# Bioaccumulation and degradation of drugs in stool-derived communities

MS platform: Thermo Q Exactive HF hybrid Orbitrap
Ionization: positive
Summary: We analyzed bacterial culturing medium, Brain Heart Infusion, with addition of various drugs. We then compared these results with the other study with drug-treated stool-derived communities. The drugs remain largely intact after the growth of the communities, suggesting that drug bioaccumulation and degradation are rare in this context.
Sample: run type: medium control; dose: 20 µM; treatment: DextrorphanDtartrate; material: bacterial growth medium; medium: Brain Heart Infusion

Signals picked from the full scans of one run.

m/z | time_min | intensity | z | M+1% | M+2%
103.055 | 1.65 | 5.0e5 | - | - | -
538.324 | 1.65 | 4.9e5 | - | - | -
110.522 | 1.65 | 4.5e5 | - | - | -
60.784 | 1.65 | 4.2e5 | - | - | -
592.296 | 1.65 | 3.9e5 | - | - | -
315.170 | 1.65 | 3.7e5 | - | - | -
354.134 | 1.65 | 3.4e6 | 1 | 12 | -
195.113 | 1.65 | 2.3e6 | 1 | 11 | -
360.213 | 1.65 | 8.1e5 | - | - | -
271.166 | 1.65 | 7.8e5 | - | - | -
364.223 | 1.65 | 7.4e5 | - | - | -
155.118 | 1.65 | 6.8e5 | - | - | -
265.117 | 1.65 | 6.0e5 | - | - | -
384.085 | 1.65 | 5.8e5 | - | - | -
439.255 | 1.65 | 5.4e5 | - | - | -
536.308 | 1.65 | 5.3e5 | - | - | -
539.180 | 1.65 | 4.9e5 | - | - | -
136.508 | 1.65 | 4.8e5 | - | - | -
135.618 | 1.65 | 4.7e5 | - | - | -
146.097 | 1.65 | 4.2e5 | - | - | -
350.169 | 1.65 | 4.0e5 | - | - | -
379.107 | 1.65 | 3.9e5 | - | - | -
301.187 | 1.65 | 3.3e5 | - | - | -
202.144 | 1.65 | 3.3e5 | - | - | -
98.072 | 1.65 | 3.2e5 | - | - | -
118.065 | 1.66 | 2.7e6 | 1 | 10 | -
507.243 | 1.66 | 1.4e6 | 1 | 21 | -
428.214 | 1.66 | 1.2e6 | 1 | 24 | -
113.108 | 1.66 | 8.8e5 | - | - | -
340.169 | 1.66 | 7.6e5 | - | - | -
158.093 | 1.66 | 6.4e5 | - | - | -
116.107 | 1.66 | 6.2e5 | - | - | -
376.187 | 1.66 | 5.8e5 | - | - | -
781.305 | 1.66 | 4.0e5 | - | - | -
136.090 | 1.67 | 1.6e6 | - | - | -
136.031 | 1.67 | 1.3e6 | - | - | -
212.128 | 1.67 | 1.3e6 | - | - | -
171.113 | 1.67 | 1.0e6 | - | - | -
284.161 | 1.67 | 7.8e5 | - | - | -
115.087 | 1.67 | 6.3e5 | - | - | -
166.073 | 1.67 | 4.4e5 | - | - | -
222.112 | 1.67 | 4.4e6 | 1 | 15 | -
195.169 | 1.67 | 8.7e5 | - | - | -
179.118 | 1.67 | 8.6e5 | - | - | -
267.170 | 1.67 | 7.2e5 | - | - | -
154.106 | 1.67 | 5.9e5 | - | - | -
99.056 | 1.67 | 4.5e5 | - | - | -
156.138 | 1.67 | 4.0e5 | - | - | -
111.056 | 1.68 | 3.3e6 | - | - | -
379.172 | 1.68 | 3.1e6 | 1 | 21 | -
97.076 | 1.68 | 2.8e6 | 1 | 7 | -
169.061 | 1.68 | 2.2e6 | 1 | 13 | -
241.062 | 1.68 | 1.0e6 | - | - | -
258.135 | 1.68 | 1.0e6 | - | - | -
281.033 | 1.68 | 7.0e5 | - | - | -
541.123 | 1.68 | 6.9e5 | 1 | 22 | -
285.144 | 1.68 | 6.8e5 | - | - | -
275.160 | 1.68 | 5.6e5 | - | - | -
211.090 | 1.68 | 3.8e5 | - | - | -
221.128 | 1.68 | 3.7e5 | - | - | -
482.133 | 1.68 | 3.6e5 | - | - | -
159.028 | 1.69 | 4.1e6 | 1 | 7 | -
155.082 | 1.69 | 2.9e6 | 1 | 10 | -
229.118 | 1.69 | 2.4e6 | - | - | -
175.002 | 1.69 | 1.3e6 | - | - | -
128.082 | 1.69 | 1.2e6 | - | - | -
217.118 | 1.69 | 1.0e6 | - | - | -
207.106 | 1.69 | 9.5e5 | - | - | -
215.102 | 1.69 | 7.1e5 | - | - | -
457.266 | 1.69 | 6.6e5 | - | - | -
216.102 | 1.69 | 6.1e5 | - | - | -
189.113 | 1.69 | 6.1e5 | - | - | -
340.023 | 1.69 | 5.6e5 | - | - | -
253.155 | 1.69 | 5.1e5 | - | - | -
147.113 | 1.69 | 4.6e5 | - | - | -
381.049 | 1.69 | 4.0e5 | - | - | -
96.045 | 1.69 | 4.0e5 | - | - | -
192.160 | 1.69 | 3.9e5 | - | - | -
355.118 | 1.69 | 3.8e5 | - | - | -
264.138 | 1.69 | 3.7e5 | - | - | -
377.100 | 1.69 | 3.5e5 | - | - | -
207.113 | 1.69 | 3.4e5 | - | - | -
157.097 | 1.69 | 3.4e5 | - | - | -
386.028 | 1.69 | 3.3e5 | - | - | -
273.084 | 1.69 | 4.0e6 | 1 | 11 | -
138.043 | 1.69 | 3.1e6 | - | - | -
102.103 | 1.69 | 2.8e6 | - | - | -
113.035 | 1.69 | 1.9e6 | - | - | -
345.002 | 1.69 | 1.3e6 | - | - | -
295.066 | 1.69 | 9.2e5 | - | - | -
277.997 | 1.69 | 7.8e5 | - | - | -
257.150 | 1.69 | 5.0e5 | - | - | -
302.171 | 1.69 | 4.6e5 | - | - | -
322.126 | 1.69 | 3.6e5 | - | - | -
74.097 | 1.70 | 4.5e6 | - | - | -
278.114 | 1.70 | 2.7e6 | 1 | 20 | -
213.123 | 1.70 | 1.7e6 | - | - | -
118.123 | 1.70 | 1.5e6 | - | - | -
236.971 | 1.70 | 1.2e6 | - | - | -
175.119 | 1.70 | 8.4e5 | - | - | -
182.104 | 1.70 | 7.3e5 | - | - | -
415.198 | 1.70 | 6.3e5 | - | - | -
612.350 | 1.70 | 3.9e5 | - | - | -
178.073 | 1.70 | 3.7e5 | - | - | -
119.016 | 1.70 | 3.4e5 | - | - | -
146.071 | 1.71 | 3.0e6 | - | - | -
120.056 | 1.71 | 2.6e6 | - | - | -
254.123 | 1.71 | 1.9e6 | - | - | -
284.139 | 1.71 | 1.6e6 | - | - | -
158.027 | 1.71 | 1.3e6 | - | - | -
244.170 | 1.71 | 1.2e6 | - | - | -
245.077 | 1.71 | 9.5e5 | - | - | -
225.160 | 1.71 | 8.7e5 | - | - | -
170.093 | 1.71 | 8.6e5 | - | - | -
566.093 | 1.71 | 7.6e5 | - | - | -
486.177 | 1.71 | 7.2e5 | - | - | -
161.107 | 1.71 | 7.1e5 | - | - | -
259.079 | 1.71 | 6.8e5 | - | - | -
130.159 | 1.71 | 6.3e5 | - | - | -
95.050 | 1.71 | 5.6e5 | - | - | -
129.066 | 1.71 | 5.0e5 | - | - | -
188.165 | 1.71 | 4.9e5 | - | - | -
210.135 | 1.71 | 4.8e5 | - | - | -
163.060 | 1.71 | 4.6e5 | - | - | -
260.186 | 1.71 | 4.0e5 | - | - | -
193.144 | 1.71 | 3.6e5 | - | - | -
195.099 | 1.71 | 3.6e5 | - | - | -
144.081 | 1.71 | 2.1e6 | - | - | -
458.062 | 1.71 | 1.3e6 | 1 | 28 | -
211.144 | 1.71 | 9.0e5 | - | - | -
297.146 | 1.71 | 7.5e5 | - | - | -
185.129 | 1.71 | 5.1e5 | - | - | -
165.079 | 1.71 | 4.6e5 | - | - | -
95.061 | 1.72 | 3.7e6 | - | - | -
237.097 | 1.72 | 6.1e5 | - | - | -
302.114 | 1.72 | 5.8e5 | - | - | -
133.061 | 1.72 | 4.0e5 | - | - | -
67.026 | 1.72 | 3.6e6 | - | - | -
100.112 | 1.72 | 1.9e6 | - | - | -
319.161 | 1.72 | 8.9e5 | - | - | -
136.076 | 1.72 | 8.7e5 | - | - | -
163.087 | 1.72 | 7.8e5 | - | - | -
222.085 | 1.72 | 5.9e5 | - | - | -
87.092 | 1.72 | 4.7e5 | - | - | -
301.155 | 1.72 | 4.4e5 | - | - | -
214.096 | 1.72 | 3.9e5 | - | - | -
146.092 | 1.72 | 3.9e5 | - | - | -
128.107 | 1.73 | 4.0e6 | - | - | -
368.029 | 1.73 | 3.0e6 | 1 | 17 | -
363.050 | 1.73 | 2.9e6 | - | - | -
160.108 | 1.73 | 1.9e6 | - | - | -
229.097 | 1.73 | 1.0e6 | - | - | -
60.081 | 1.73 | 9.3e5 | - | - | -
245.128 | 1.73 | 8.3e5 | - | - | -
124.076 | 1.73 | 8.2e5 | - | - | -
350.156 | 1.73 | 8.1e5 | - | - | -
144.113 | 1.73 | 7.6e5 | - | - | -
274.274 | 1.73 | 5.8e5 | - | - | -
67.276 | 1.73 | 5.4e5 | - | - | -
213.135 | 1.73 | 5.1e5 | - | - | -
195.123 | 1.73 | 4.5e5 | - | - | -
113.071 | 1.73 | 3.6e5 | - | - | -
146.154 | 1.73 | 3.5e5 | - | - | -
589.120 | 1.74 | 1.6e6 | - | - | -
313.162 | 1.74 | 1.3e6 | - | - | -
467.200 | 1.74 | 8.3e5 | - | - | -
67.277 | 1.74 | 4.7e5 | - | - | -
251.176 | 1.74 | 4.6e5 | - | - | -
83.061 | 1.74 | 4.2e6 | - | - | -
435.082 | 1.74 | 1.9e6 | - | - | -
309.228 | 1.74 | 6.0e5 | - | - | -
136.048 | 1.75 | 9.6e5 | - | - | -
201.087 | 1.75 | 9.2e5 | - | - | -
113.725 | 1.75 | 8.4e5 | - | - | -
371.244 | 1.75 | 7.0e5 | - | - | -
329.005 | 1.75 | 4.8e5 | - | - | -
230.144 | 1.76 | 2.8e6 | - | - | -
268.185 | 1.76 | 1.5e6 | - | - | -
195.161 | 1.76 | 8.0e5 | - | - | -
186.124 | 1.76 | 7.9e5 | - | - | -
269.339 | 1.76 | 5.8e5 | - | - | -
522.103 | 1.76 | 1.8e6 | 1 | 34 | -
104.071 | 1.76 | 1.1e6 | - | - | -
213.087 | 1.76 | 1.0e6 | - | - | -
440.109 | 1.76 | 1.0e6 | - | - | -
255.017 | 1.77 | 8.2e5 | - | - | -
100.087 | 1.77 | 6.8e5 | - | - | -
296.033 | 1.78 | 1.0e6 | - | - | -
127.087 | 1.78 | 9.0e5 | - | - | -
213.991 | 1.78 | 6.0e5 | - | - | -
126.055 | 1.78 | 4.5e5 | - | - | -
102.092 | 1.78 | 3.6e6 | - | - | -
116.144 | 1.78 | 2.7e6 | - | - | -
216.086 | 1.78 | 1.8e6 | - | - | -
261.145 | 1.78 | 1.0e6 | - | - | -
274.180 | 1.78 | 9.9e5 | - | - | -
180.102 | 1.78 | 7.0e5 | - | - | -
170.129 | 1.78 | 6.7e5 | - | - | -
89.116 | 1.78 | 6.0e5 | - | - | -
193.064 | 1.78 | 4.9e5 | - | - | -
